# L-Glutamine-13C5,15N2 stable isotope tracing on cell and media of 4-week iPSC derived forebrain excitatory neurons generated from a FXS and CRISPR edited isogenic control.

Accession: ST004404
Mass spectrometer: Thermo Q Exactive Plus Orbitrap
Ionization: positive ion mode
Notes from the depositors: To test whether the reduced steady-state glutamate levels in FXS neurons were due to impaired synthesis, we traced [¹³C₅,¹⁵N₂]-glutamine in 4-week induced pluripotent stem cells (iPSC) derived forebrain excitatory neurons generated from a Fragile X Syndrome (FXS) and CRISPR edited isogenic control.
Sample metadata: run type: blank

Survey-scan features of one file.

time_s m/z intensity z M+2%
12 470.143 3.8e4 - -
15 130.154 1.1e5 - -
15 232.041 4.5e4 - -
15 256.263 4.3e4 - -
15 122.060 3.9e4 - -
15 89.060 3.8e4 - -
15 96.064 3.7e4 - -
15 195.088 3.6e4 - -
15 240.170 3.1e4 - -
16 376.305 4.8e4 - -
16 244.933 3.9e4 - -
16 210.112 3.7e4 - -
16 123.081 3.2e4 - -
18 847.291 3.7e4 - -
19 200.201 3.8e4 - -
19 279.101 3.3e4 - -
19 424.363 3.3e4 - -
19 245.149 3.2e4 - -
19 98.985 3.2e4 - -
20 133.064 3.9e4 - -
25 130.155 1.6e5 - -
25 105.070 3.2e4 - -
26 105.034 5.1e4 - -
26 130.168 4.4e4 - -
26 194.154 3.9e4 - -
26 192.102 3.8e4 - -
26 201.123 3.5e4 - -
28 105.074 4.8e4 - -
28 232.170 4.6e4 - -
28 153.077 4.6e4 - -
28 84.064 3.9e4 - -
28 193.109 3.4e4 - -
28 207.113 3.2e4 - -
28 226.122 3.1e4 - -
29 130.143 4.7e4 - -
29 106.066 4.0e4 - -
29 132.066 3.7e4 - -
29 191.093 3.5e4 - -
29 121.101 3.0e4 - -
31 181.108 3.3e4 - -
32 130.154 1.8e5 - -
32 130.169 5.2e4 - -
32 167.107 4.5e4 - -
32 848.290 3.4e4 - -
34 87.056 5.5e4 - -
34 203.107 4.0e4 - -
34 81.070 3.1e4 - -
35 135.081 3.3e4 - -
36 120.102 3.2e4 - -
38 84.056 4.6e4 - -
38 187.144 4.2e4 - -
38 171.076 3.8e4 - -
38 200.165 3.5e4 - -
39 322.910 4.2e4 - -
39 306.072 3.7e4 - -
39 212.105 3.3e4 - -
39 231.134 3.2e4 - -
39 223.180 3.1e4 - -
41 101.035 3.8e4 - -
41 150.027 3.3e4 - -
41 232.040 3.1e4 - -
42 234.918 6.2e4 - -
42 98.985 3.9e4 - -
44 180.113 3.8e4 - -
45 213.233 7.9e4 - -
45 186.149 3.6e4 - -
45 124.112 3.5e4 - -
48 170.092 3.9e4 - -
48 151.112 3.7e4 - -
48 250.093 3.6e4 - -
48 132.066 3.2e4 - -
48 127.060 3.1e4 - -
50 280.263 4.4e4 - -
50 133.101 4.3e4 - -
50 278.211 4.2e4 - -
50 151.123 3.7e4 - -
50 773.273 3.4e4 - -
50 370.233 3.4e4 - -
50 195.088 3.1e4 - -
51 212.085 4.1e4 - -
51 164.093 3.9e4 - -
51 181.134 3.6e4 - -
51 96.064 3.5e4 - -
51 186.185 3.3e4 - -
51 203.184 3.2e4 - -
53 150.103 3.9e4 - -
53 108.045 3.8e4 - -
53 133.064 3.7e4 - -
53 175.087 3.3e4 - -
53 239.212 3.1e4 - -
54 400.887 4.4e4 - -
54 876.798 4.0e4 - -
54 664.456 3.9e4 - -
54 134.118 3.3e4 - -
54 628.194 3.3e4 - -
54 336.311 3.1e4 - -
55 187.144 4.7e4 - -
55 214.217 4.2e4 - -
55 122.060 3.8e4 - -
55 138.103 3.4e4 - -
